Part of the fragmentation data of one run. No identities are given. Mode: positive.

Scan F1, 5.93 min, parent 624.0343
455.985 <32>, 477.989 <51>, 540.005 <122>, 558.015 <42>, 622.029 <1000>

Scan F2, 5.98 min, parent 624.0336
393.970 <30>, 455.986 <33>, 475.992 <33>, 477.988 <49>, 540.006 <144>, 558.016 <46>, 622.030 <1000>

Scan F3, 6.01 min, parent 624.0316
393.970 <30>, 477.989 <44>, 540.005 <136>, 558.016 <45>, 622.030 <1000>

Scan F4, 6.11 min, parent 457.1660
103.053 <60>, 117.069 <81>, 132.043 <43>, 167.084 <109>, 168.086 <43>, 181.101 <79>, 182.095 <123>, 183.098 <41>, 193.099 <62>, 195.116 <64>, 210.089 <134>, 211.110 <331>, 222.102 <58>, 238.122 <1000>, 239.124 <129>, 250.120 <62>, 268.131 <591>, 269.134 <112>

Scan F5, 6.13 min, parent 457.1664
103.053 <56>, 117.069 <72>, 132.080 <38>, 167.083 <187>, 181.099 <117>, 182.095 <222>, 183.104 <35>, 193.099 <68>, 195.115 <88>, 210.092 <198>, 211.109 <344>, 220.111 <42>, 222.098 <99>, 238.122 <1000>, 239.123 <158>, 250.123 <66>, 268.131 <565>, 269.136 <149>

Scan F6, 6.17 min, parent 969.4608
102.054 <449>, 120.080 <660>, 129.101 <879>, 136.074 <1000>, 138.053 <383>, 159.093 <287>, 169.093 <283>, 169.135 <302>, 186.082 <360>, 197.127 <457>, 204.088 <392>, 212.098 <321>, 217.089 <368>, 245.075 <309>, 259.092 <255>, 423.223 <317>, 462.268 <306>, 554.258 <264>

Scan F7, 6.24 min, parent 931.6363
319.244 <42>, 337.255 <185>, 338.258 <48>, 412.289 <1000>, 413.292 <254>, 414.295 <35>, 430.299 <598>, 431.302 <141>, 448.309 <214>, 449.312 <54>, 466.320 <275>, 467.323 <71>

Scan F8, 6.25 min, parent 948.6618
129.103 <45>, 337.254 <140>, 338.258 <46>, 412.288 <856>, 413.290 <247>, 414.293 <44>, 430.298 <776>, 431.301 <248>, 432.304 <40>, 448.309 <415>, 449.313 <115>, 466.320 <1000>, 467.323 <278>, 468.326 <67>, 483.346 <75>, 488.302 <494>, 504.267 <82>, 931.634 <76>

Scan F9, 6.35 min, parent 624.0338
393.969 <37>, 477.989 <53>, 540.006 <132>, 558.015 <41>, 622.029 <1000>

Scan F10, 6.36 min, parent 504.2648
101.886 <138>, 110.072 <351>, 132.958 <138>, 137.132 <149>, 152.057 <140>, 165.163 <157>, 206.128 <166>, 209.141 <189>, 270.921 <162>, 317.161 <147>, 319.069 <166>, 322.182 <219>, 422.231 <177>, 424.237 <164>, 427.192 <149>, 443.139 <179>, 486.248 <145>, 504.263 <1000>

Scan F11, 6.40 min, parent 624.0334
393.969 <39>, 455.985 <33>, 475.992 <30>, 477.988 <53>, 540.005 <154>, 558.017 <46>, 622.029 <1000>

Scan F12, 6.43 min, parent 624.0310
393.969 <38>, 413.974 <36>, 455.988 <31>, 475.994 <35>, 477.988 <58>, 540.006 <157>, 558.016 <47>, 622.030 <1000>

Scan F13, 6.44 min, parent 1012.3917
110.068 <245>, 120.080 <907>, 129.101 <1000>, 136.075 <468>, 159.090 <227>, 171.113 <246>, 173.129 <211>, 187.104 <216>, 188.145 <226>, 201.120 <262>, 213.086 <252>, 215.138 <251>, 216.097 <528>, 259.101 <271>, 277.116 <239>, 415.177 <207>, 716.446 <275>, 824.012 <222>

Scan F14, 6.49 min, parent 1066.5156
101.071 <312>, 102.053 <171>, 120.079 <201>, 129.101 <1000>, 130.062 <181>, 136.073 <302>, 137.079 <281>, 138.088 <180>, 155.077 <221>, 187.069 <175>, 208.113 <179>, 217.079 <174>, 231.096 <183>, 240.131 <285>, 242.181 <187>, 680.861 <179>, 918.434 <168>, 920.874 <180>

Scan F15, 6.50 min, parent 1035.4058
120.080 <359>, 129.101 <1000>, 130.102 <259>, 136.074 <458>, 159.090 <284>, 185.092 <227>, 187.140 <172>, 201.101 <230>, 201.126 <219>, 213.087 <168>, 225.098 <181>, 226.116 <328>, 240.130 <239>, 243.132 <197>, 244.090 <208>, 258.108 <210>, 267.112 <209>, 557.294 <163>

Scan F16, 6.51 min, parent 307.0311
115.052 <57>, 128.063 <40>, 129.071 <74>, 158.976 <1000>, 159.978 <65>, 160.974 <365>, 165.004 <49>, 169.044 <42>, 191.086 <81>, 212.041 <366>, 214.037 <93>, 226.051 <47>, 247.006 <61>, 247.268 <45>, 261.024 <51>, 275.039 <99>, 277.030 <46>, 305.160 <49>

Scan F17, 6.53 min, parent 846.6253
110.072 <291>, 120.082 <806>, 129.103 <926>, 136.077 <1000>, 159.093 <364>, 166.062 <370>, 166.089 <398>, 186.126 <232>, 187.072 <223>, 187.145 <168>, 215.142 <172>, 237.136 <589>, 251.153 <216>, 253.121 <309>, 256.148 <186>, 350.220 <298>, 451.272 <218>, 716.954 <184>

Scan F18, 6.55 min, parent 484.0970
129.071 <283>, 141.022 <139>, 158.977 <1000>, 159.980 <266>, 160.974 <404>, 212.041 <160>, 214.039 <108>, 247.012 <332>, 249.005 <148>, 261.026 <95>, 263.022 <105>, 275.044 <278>, 276.045 <170>, 277.041 <383>, 278.047 <80>, 279.041 <109>, 283.107 <83>, 410.052 <79>

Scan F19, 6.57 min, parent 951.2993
120.080 <1000>, 129.101 <676>, 173.127 <162>, 186.122 <161>, 187.071 <155>, 187.143 <182>, 199.071 <172>, 215.137 <238>, 216.097 <353>, 233.096 <187>, 243.134 <165>, 259.102 <298>, 356.141 <198>, 698.733 <156>, 716.440 <181>, 772.974 <172>, 823.508 <228>, 824.006 <231>

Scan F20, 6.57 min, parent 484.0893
128.038 <141>, 129.069 <242>, 142.022 <173>, 158.974 <1000>, 159.980 <149>, 160.972 <863>, 212.035 <261>, 240.070 <167>, 247.009 <167>, 249.002 <251>, 251.004 <130>, 263.018 <136>, 275.038 <664>, 275.092 <156>, 276.039 <153>, 277.032 <259>, 278.037 <141>, 295.192 <146>

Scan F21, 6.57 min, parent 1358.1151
104.050 <321>, 120.080 <606>, 129.102 <1000>, 136.073 <986>, 167.082 <311>, 185.094 <466>, 189.123 <488>, 191.115 <421>, 201.122 <377>, 219.110 <331>, 266.158 <437>, 284.123 <749>, 347.169 <305>, 656.840 <423>, 685.115 <326>, 730.890 <311>, 913.145 <358>, 974.189 <415>

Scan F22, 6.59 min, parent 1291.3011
102.053 <206>, 110.068 <273>, 120.079 <1000>, 129.100 <611>, 132.101 <204>, 136.074 <379>, 143.114 <219>, 157.096 <210>, 189.124 <243>, 191.113 <257>, 201.122 <225>, 226.116 <320>, 284.122 <409>, 684.853 <225>, 686.755 <224>, 716.438 <279>, 912.803 <219>, 996.577 <377>

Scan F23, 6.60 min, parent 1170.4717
110.070 <247>, 120.079 <741>, 129.100 <1000>, 132.098 <225>, 136.073 <565>, 143.115 <237>, 159.074 <166>, 189.120 <274>, 191.114 <199>, 200.097 <168>, 219.110 <187>, 231.094 <188>, 284.119 <443>, 324.122 <172>, 397.199 <175>, 649.594 <203>, 649.823 <210>, 656.594 <204>

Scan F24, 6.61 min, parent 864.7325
102.053 <115>, 110.070 <169>, 120.078 <116>, 129.100 <1000>, 136.074 <158>, 143.078 <104>, 157.132 <110>, 159.086 <106>, 173.087 <87>, 189.085 <88>, 199.100 <89>, 201.120 <122>, 215.135 <115>, 228.129 <86>, 231.119 <116>, 240.131 <198>, 241.072 <86>, 242.146 <125>

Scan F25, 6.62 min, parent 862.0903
102.054 <232>, 110.071 <315>, 120.078 <441>, 129.100 <1000>, 136.074 <327>, 146.062 <149>, 155.081 <140>, 159.077 <185>, 173.091 <184>, 173.127 <151>, 201.084 <137>, 201.124 <152>, 215.137 <220>, 226.116 <138>, 242.184 <153>, 243.132 <261>, 289.084 <176>, 329.183 <137>

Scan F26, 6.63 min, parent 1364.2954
103.053 <186>, 110.069 <217>, 120.081 <485>, 129.100 <1000>, 136.075 <682>, 141.100 <309>, 185.122 <205>, 189.121 <371>, 211.137 <204>, 226.151 <299>, 235.119 <180>, 266.154 <198>, 284.121 <417>, 397.206 <218>, 649.584 <198>, 875.113 <189>, 912.803 <253>, 1327.492 <211>

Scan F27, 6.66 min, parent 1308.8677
110.071 <451>, 120.078 <1000>, 129.101 <838>, 136.075 <553>, 159.092 <264>, 169.133 <226>, 185.089 <214>, 189.121 <300>, 197.126 <272>, 200.102 <210>, 211.146 <268>, 226.117 <266>, 240.133 <234>, 284.123 <579>, 302.202 <214>, 656.582 <251>, 684.862 <291>, 912.798 <214>

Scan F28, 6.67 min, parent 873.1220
110.072 <187>, 120.081 <351>, 129.103 <1000>, 130.067 <161>, 136.076 <552>, 157.098 <111>, 159.092 <413>, 167.084 <116>, 169.134 <182>, 173.128 <128>, 183.149 <148>, 186.090 <104>, 186.125 <145>, 201.125 <115>, 226.121 <116>, 240.134 <127>, 812.784 <142>, 813.438 <117>

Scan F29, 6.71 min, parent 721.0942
110.070 <669>, 120.079 <719>, 129.100 <1000>, 136.075 <432>, 141.065 <167>, 141.100 <197>, 157.129 <177>, 159.089 <222>, 166.058 <199>, 169.095 <243>, 185.163 <269>, 186.122 <164>, 200.137 <201>, 201.120 <260>, 209.100 <319>, 212.101 <230>, 216.095 <218>, 266.121 <198>

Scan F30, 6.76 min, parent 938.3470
120.081 <187>, 129.102 <165>, 136.076 <76>, 157.098 <58>, 173.129 <55>, 213.088 <56>, 215.139 <59>, 216.098 <64>, 259.109 <58>, 299.141 <707>, 300.145 <97>, 475.175 <1000>, 476.178 <280>, 583.261 <78>, 716.452 <67>, 716.953 <57>, 824.019 <61>, 889.543 <62>

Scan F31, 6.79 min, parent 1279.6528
110.070 <494>, 120.078 <664>, 129.100 <630>, 132.098 <383>, 136.072 <684>, 191.112 <284>, 244.087 <333>, 258.107 <281>, 284.119 <1000>, 649.843 <385>, 656.339 <323>, 656.577 <370>, 684.844 <590>, 685.366 <292>, 730.883 <308>, 731.123 <309>, 818.419 <282>, 973.848 <284>

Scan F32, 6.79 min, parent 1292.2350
120.078 <1000>, 129.100 <692>, 136.072 <470>, 200.098 <229>, 201.123 <292>, 203.098 <214>, 219.106 <223>, 226.113 <327>, 226.151 <256>, 284.120 <472>, 397.202 <234>, 475.165 <300>, 656.335 <267>, 656.579 <229>, 685.099 <244>, 685.357 <215>, 818.413 <273>, 912.796 <285>

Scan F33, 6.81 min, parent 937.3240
110.069 <187>, 120.080 <136>, 129.099 <349>, 136.073 <176>, 159.088 <106>, 187.138 <67>, 213.085 <88>, 228.129 <73>, 237.130 <63>, 284.123 <104>, 299.134 <650>, 300.136 <138>, 475.164 <1000>, 476.167 <233>, 477.169 <75>, 583.251 <107>, 584.250 <62>, 759.276 <69>

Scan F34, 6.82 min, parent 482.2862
147.113 <162>, 158.971 <171>, 189.159 <154>, 201.159 <230>, 212.034 <412>, 213.037 <151>, 226.047 <297>, 247.003 <1000>, 248.006 <203>, 249.003 <716>, 250.005 <200>, 260.100 <130>, 261.018 <792>, 263.016 <381>, 274.110 <125>, 289.014 <369>, 307.021 <178>, 464.271 <142>

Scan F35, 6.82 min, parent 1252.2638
102.053 <322>, 120.079 <1000>, 129.099 <700>, 136.074 <785>, 138.052 <296>, 152.053 <237>, 189.120 <267>, 204.084 <237>, 226.113 <292>, 284.120 <488>, 369.211 <268>, 397.210 <221>, 631.808 <283>, 656.832 <241>, 657.096 <232>, 678.107 <236>, 684.854 <260>, 713.388 <222>

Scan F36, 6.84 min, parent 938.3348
110.068 <116>, 120.080 <290>, 129.100 <375>, 136.074 <145>, 159.091 <99>, 186.122 <96>, 187.072 <120>, 215.136 <85>, 240.135 <67>, 286.139 <75>, 287.135 <72>, 299.137 <634>, 300.139 <115>, 475.168 <1000>, 476.171 <200>, 583.253 <75>, 716.942 <98>, 823.509 <79>

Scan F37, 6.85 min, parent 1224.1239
110.070 <277>, 120.079 <1000>, 129.100 <758>, 136.075 <680>, 138.052 <789>, 167.085 <264>, 189.123 <345>, 198.123 <269>, 204.083 <647>, 226.114 <382>, 249.155 <354>, 274.091 <298>, 284.122 <618>, 464.278 <269>, 685.354 <280>, 687.347 <288>, 713.384 <259>, 730.653 <254>

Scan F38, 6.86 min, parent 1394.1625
120.080 <1000>, 129.101 <514>, 136.074 <586>, 138.054 <301>, 168.062 <321>, 186.072 <305>, 204.084 <389>, 230.110 <356>, 240.101 <308>, 244.090 <456>, 284.122 <422>, 357.139 <308>, 366.141 <306>, 470.224 <335>, 612.312 <329>, 656.587 <339>, 685.112 <336>, 730.888 <323>

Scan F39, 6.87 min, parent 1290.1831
112.048 <250>, 120.080 <761>, 129.101 <616>, 136.076 <1000>, 137.077 <226>, 138.055 <382>, 168.066 <195>, 191.115 <208>, 201.122 <206>, 204.086 <314>, 284.124 <522>, 343.159 <207>, 631.816 <260>, 649.576 <265>, 649.846 <197>, 656.593 <248>, 685.106 <272>, 875.784 <201>

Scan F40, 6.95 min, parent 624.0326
393.967 <39>, 475.994 <31>, 477.988 <50>, 540.006 <121>, 558.017 <44>, 622.029 <1000>

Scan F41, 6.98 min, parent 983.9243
120.079 <820>, 129.101 <1000>, 136.075 <384>, 159.090 <471>, 186.085 <172>, 197.126 <227>, 213.086 <222>, 226.079 <212>, 226.154 <184>, 227.101 <189>, 235.107 <178>, 244.092 <206>, 284.122 <147>, 288.123 <155>, 374.171 <159>, 427.183 <164>, 809.931 <148>, 894.994 <159>

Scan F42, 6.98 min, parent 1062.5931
120.080 <505>, 129.101 <1000>, 130.062 <206>, 136.074 <348>, 159.089 <508>, 169.131 <310>, 185.128 <210>, 185.162 <218>, 213.085 <330>, 213.156 <214>, 216.096 <205>, 275.172 <210>, 284.122 <238>, 297.156 <252>, 427.181 <210>, 801.441 <214>, 809.421 <250>, 893.991 <309>

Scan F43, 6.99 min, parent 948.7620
110.069 <137>, 120.079 <827>, 129.101 <1000>, 130.064 <135>, 136.074 <395>, 157.130 <133>, 159.089 <490>, 169.096 <140>, 187.068 <125>, 197.126 <127>, 199.105 <143>, 201.122 <146>, 213.085 <264>, 216.096 <144>, 242.110 <168>, 258.122 <149>, 286.120 <163>, 427.179 <172>

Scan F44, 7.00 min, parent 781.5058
110.069 <216>, 120.079 <649>, 129.101 <1000>, 130.063 <273>, 132.078 <116>, 136.073 <448>, 155.078 <146>, 159.088 <750>, 160.093 <119>, 169.095 <140>, 169.132 <137>, 181.096 <125>, 185.090 <131>, 201.123 <162>, 213.084 <199>, 226.116 <119>, 227.100 <121>, 240.132 <142>

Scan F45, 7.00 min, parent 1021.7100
110.069 <200>, 120.079 <479>, 129.100 <1000>, 132.079 <179>, 136.074 <310>, 141.099 <229>, 159.089 <338>, 186.123 <199>, 197.128 <227>, 212.105 <188>, 213.084 <270>, 226.153 <184>, 227.100 <177>, 286.119 <191>, 427.175 <176>, 460.249 <187>, 809.418 <204>, 943.515 <186>

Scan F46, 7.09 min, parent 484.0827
128.058 <33>, 129.041 <35>, 129.067 <271>, 130.071 <52>, 141.015 <75>, 158.973 <1000>, 159.976 <90>, 160.970 <513>, 161.973 <68>, 162.967 <69>, 174.035 <35>, 192.047 <36>, 196.989 <54>, 240.066 <37>, 275.036 <439>, 276.036 <89>, 277.032 <220>, 279.023 <32>

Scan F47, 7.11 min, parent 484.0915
115.052 <36>, 128.061 <40>, 129.069 <207>, 141.017 <98>, 158.975 <1000>, 159.029 <35>, 159.978 <89>, 160.972 <532>, 161.974 <77>, 162.969 <36>, 192.047 <49>, 210.061 <36>, 240.067 <33>, 275.037 <432>, 276.040 <64>, 277.034 <160>, 278.038 <73>, 279.032 <31>

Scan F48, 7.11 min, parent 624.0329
393.969 <38>, 475.991 <37>, 477.988 <51>, 540.006 <131>, 558.017 <41>, 622.029 <1000>

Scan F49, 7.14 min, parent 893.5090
110.070 <365>, 120.079 <738>, 129.101 <1000>, 130.064 <200>, 136.074 <583>, 157.094 <297>, 159.089 <653>, 183.147 <254>, 186.088 <241>, 186.123 <234>, 187.105 <271>, 199.105 <193>, 201.083 <179>, 201.120 <359>, 215.139 <218>, 228.132 <231>, 240.135 <240>, 718.400 <236>

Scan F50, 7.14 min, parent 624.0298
393.969 <32>, 475.994 <33>, 477.989 <57>, 540.006 <141>, 558.016 <60>, 622.029 <1000>

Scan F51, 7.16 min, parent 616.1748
120.079 <45>, 189.159 <33>, 365.321 <30>, 383.327 <74>, 384.335 <40>, 401.340 <86>, 402.340 <77>, 413.996 <41>, 498.145 <82>, 543.145 <50>, 555.164 <48>, 557.161 <418>, 557.254 <31>, 558.010 <30>, 558.164 <176>, 559.160 <70>, 614.175 <81>, 616.176 <1000>

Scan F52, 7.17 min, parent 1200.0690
102.054 <504>, 110.070 <434>, 120.079 <648>, 129.101 <1000>, 136.076 <620>, 138.053 <522>, 159.090 <486>, 168.063 <494>, 181.095 <396>, 185.126 <553>, 211.140 <455>, 226.117 <417>, 226.152 <404>, 228.128 <388>, 244.092 <393>, 246.105 <440>, 249.126 <442>, 284.120 <365>

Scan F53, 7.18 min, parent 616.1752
151.115 <14>, 229.188 <16>, 258.225 <14>, 383.332 <15>, 384.325 <20>, 401.342 <26>, 487.209 <17>, 498.150 <44>, 499.166 <15>, 517.340 <14>, 543.147 <18>, 555.171 <36>, 556.159 <17>, 557.162 <438>, 558.165 <142>, 559.168 <44>, 614.180 <36>, 616.175 <1000>

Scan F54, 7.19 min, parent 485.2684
85.012 <93>, 107.084 <107>, 111.102 <104>, 136.064 <100>, 155.055 <104>, 158.975 <1000>, 159.001 <104>, 160.972 <464>, 161.974 <100>, 162.111 <751>, 163.113 <193>, 184.895 <99>, 275.038 <410>, 276.039 <104>, 277.034 <107>, 358.110 <189>, 426.191 <244>, 431.467 <97>

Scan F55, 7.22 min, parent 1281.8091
110.068 <433>, 120.079 <1000>, 129.063 <344>, 129.101 <956>, 136.075 <511>, 183.149 <583>, 204.134 <426>, 223.019 <393>, 244.093 <542>, 284.122 <400>, 315.128 <395>, 326.166 <496>, 366.138 <355>, 631.333 <339>, 794.399 <513>, 907.494 <638>, 1047.590 <337>, 1092.615 <348>

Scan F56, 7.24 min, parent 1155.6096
110.069 <344>, 120.079 <1000>, 129.101 <659>, 136.074 <767>, 157.131 <248>, 159.090 <245>, 204.134 <410>, 235.019 <296>, 242.148 <271>, 244.093 <361>, 308.091 <366>, 315.131 <265>, 326.167 <598>, 428.211 <430>, 522.129 <333>, 631.338 <292>, 794.402 <560>, 795.402 <353>

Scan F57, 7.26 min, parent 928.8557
110.070 <195>, 120.079 <783>, 129.101 <622>, 136.074 <1000>, 183.146 <285>, 195.025 <248>, 204.132 <269>, 211.141 <176>, 223.019 <692>, 242.146 <229>, 244.091 <369>, 278.110 <193>, 284.196 <340>, 315.128 <345>, 326.169 <222>, 631.339 <188>, 794.403 <402>, 795.404 <235>

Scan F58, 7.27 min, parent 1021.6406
120.080 <1000>, 129.102 <756>, 136.075 <722>, 171.111 <294>, 183.148 <272>, 185.127 <260>, 195.022 <343>, 204.134 <546>, 211.144 <277>, 223.020 <628>, 244.092 <467>, 313.184 <290>, 315.130 <626>, 326.170 <437>, 336.068 <417>, 794.406 <571>, 795.404 <281>, 907.492 <332>

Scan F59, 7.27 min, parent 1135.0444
120.081 <688>, 129.101 <386>, 136.074 <664>, 183.148 <299>, 204.131 <289>, 223.019 <1000>, 231.113 <228>, 240.134 <219>, 244.092 <265>, 315.129 <265>, 326.169 <292>, 517.294 <204>, 525.265 <208>, 631.344 <308>, 794.400 <338>, 795.405 <214>, 907.490 <381>, 1020.574 <272>

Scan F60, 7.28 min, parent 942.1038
120.080 <1000>, 129.101 <501>, 136.074 <338>, 159.091 <123>, 185.129 <140>, 187.070 <155>, 215.138 <195>, 216.097 <233>, 242.146 <225>, 249.120 <132>, 259.105 <209>, 326.170 <119>, 477.243 <113>, 716.443 <128>, 716.939 <146>, 717.438 <114>, 823.511 <164>, 824.015 <126>

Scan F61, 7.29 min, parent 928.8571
120.080 <816>, 129.101 <658>, 136.074 <1000>, 159.090 <330>, 183.147 <382>, 185.125 <214>, 204.133 <281>, 223.019 <512>, 242.148 <227>, 244.090 <415>, 284.199 <270>, 313.184 <214>, 315.128 <300>, 326.169 <312>, 631.339 <237>, 794.402 <414>, 795.404 <234>, 908.488 <192>

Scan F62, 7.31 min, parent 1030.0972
101.070 <444>, 120.079 <1000>, 129.101 <786>, 136.073 <804>, 159.089 <414>, 185.126 <457>, 187.143 <429>, 200.102 <675>, 201.119 <617>, 244.091 <523>, 258.106 <553>, 271.137 <544>, 326.167 <492>, 332.226 <413>, 616.177 <530>, 652.339 <399>, 652.665 <523>, 675.680 <614>

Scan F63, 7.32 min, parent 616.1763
498.149 <28>, 555.167 <32>, 556.170 <16>, 557.162 <463>, 558.164 <122>, 559.168 <28>, 614.179 <65>, 616.176 <1000>

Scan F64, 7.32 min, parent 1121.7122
120.080 <594>, 129.101 <555>, 136.074 <758>, 183.148 <488>, 204.133 <450>, 244.091 <440>, 314.115 <483>, 315.128 <538>, 326.169 <1000>, 454.228 <521>, 525.266 <302>, 631.340 <423>, 794.403 <875>, 795.406 <440>, 907.488 <690>, 1020.573 <492>, 1021.576 <300>, 1091.609 <413>

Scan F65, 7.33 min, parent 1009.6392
120.080 <1000>, 129.102 <430>, 136.074 <833>, 183.148 <522>, 204.133 <497>, 217.063 <320>, 242.149 <324>, 244.091 <490>, 284.196 <307>, 314.116 <375>, 315.128 <463>, 326.170 <705>, 525.266 <305>, 631.339 <388>, 794.405 <606>, 795.407 <441>, 907.487 <433>, 908.491 <317>

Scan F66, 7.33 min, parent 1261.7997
120.080 <318>, 129.101 <323>, 136.075 <388>, 183.147 <405>, 204.133 <729>, 314.116 <540>, 315.127 <471>, 326.169 <1000>, 454.228 <631>, 525.266 <443>, 631.339 <509>, 741.324 <497>, 794.403 <905>, 795.406 <413>, 907.487 <657>, 908.490 <368>, 1020.573 <597>, 1091.612 <544>

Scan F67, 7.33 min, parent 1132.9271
120.079 <493>, 129.100 <441>, 136.074 <1000>, 183.147 <619>, 204.134 <499>, 242.147 <410>, 244.093 <446>, 314.115 <523>, 315.128 <450>, 326.169 <712>, 428.212 <383>, 454.223 <371>, 616.177 <621>, 631.338 <407>, 794.404 <756>, 907.483 <575>, 1020.576 <549>, 1091.611 <440>

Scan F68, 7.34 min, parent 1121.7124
120.080 <673>, 129.101 <403>, 136.075 <642>, 183.148 <566>, 204.134 <654>, 244.092 <493>, 284.195 <363>, 314.116 <452>, 315.128 <583>, 326.170 <1000>, 454.228 <511>, 525.266 <417>, 631.339 <447>, 794.403 <796>, 907.488 <609>, 1020.571 <596>, 1021.574 <338>, 1091.608 <479>

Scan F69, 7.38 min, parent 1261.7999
120.080 <351>, 129.101 <334>, 136.074 <311>, 183.147 <378>, 204.132 <557>, 314.116 <470>, 315.127 <412>, 326.170 <1000>, 429.179 <298>, 454.228 <553>, 525.265 <424>, 631.339 <438>, 741.325 <557>, 794.405 <642>, 795.406 <404>, 907.489 <617>, 1020.572 <513>, 1091.612 <355>

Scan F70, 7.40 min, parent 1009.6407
120.080 <1000>, 129.102 <571>, 136.075 <817>, 183.148 <421>, 204.132 <323>, 242.149 <338>, 244.092 <492>, 284.196 <286>, 314.114 <282>, 315.129 <425>, 326.169 <605>, 428.211 <256>, 454.229 <316>, 525.264 <311>, 631.340 <254>, 794.404 <486>, 795.406 <255>, 907.486 <411>

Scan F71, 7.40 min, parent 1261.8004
120.080 <428>, 129.101 <336>, 136.075 <314>, 183.149 <308>, 204.133 <624>, 314.115 <723>, 315.127 <372>, 317.216 <317>, 326.169 <1000>, 454.229 <523>, 631.339 <436>, 741.324 <476>, 794.405 <626>, 907.489 <550>, 908.493 <299>, 1020.572 <413>, 1091.609 <389>, 1092.618 <305>

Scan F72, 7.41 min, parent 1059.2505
120.079 <544>, 129.101 <893>, 136.074 <353>, 159.075 <369>, 200.101 <1000>, 243.146 <391>, 271.137 <360>, 328.162 <320>, 499.281 <333>, 652.000 <379>, 652.328 <763>, 669.866 <394>, 676.012 <472>, 755.385 <397>, 755.723 <360>, 756.058 <345>, 977.990 <327>, 1013.513 <389>

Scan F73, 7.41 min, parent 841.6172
101.070 <234>, 110.071 <281>, 120.080 <1000>, 129.101 <714>, 136.075 <936>, 143.117 <185>, 157.132 <195>, 171.113 <233>, 183.149 <215>, 201.069 <186>, 229.116 <180>, 242.148 <280>, 244.092 <444>, 315.129 <306>, 326.169 <263>, 428.212 <194>, 616.176 <189>, 794.402 <323>

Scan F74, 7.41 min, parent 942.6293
120.079 <1000>, 129.101 <758>, 136.075 <212>, 186.121 <242>, 187.069 <264>, 187.141 <250>, 201.122 <243>, 207.110 <241>, 215.138 <436>, 216.098 <733>, 242.150 <230>, 244.093 <260>, 259.105 <354>, 716.442 <256>, 772.993 <230>, 823.509 <339>, 824.008 <253>, 824.508 <234>

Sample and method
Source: Homo sapiens
Acquired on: maXis
Preparation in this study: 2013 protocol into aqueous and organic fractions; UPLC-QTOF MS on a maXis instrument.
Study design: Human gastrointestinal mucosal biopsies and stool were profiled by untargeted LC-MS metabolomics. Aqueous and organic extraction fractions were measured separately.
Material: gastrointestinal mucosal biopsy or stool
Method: aqueous extract, maXis
Study: Human dataset
Repository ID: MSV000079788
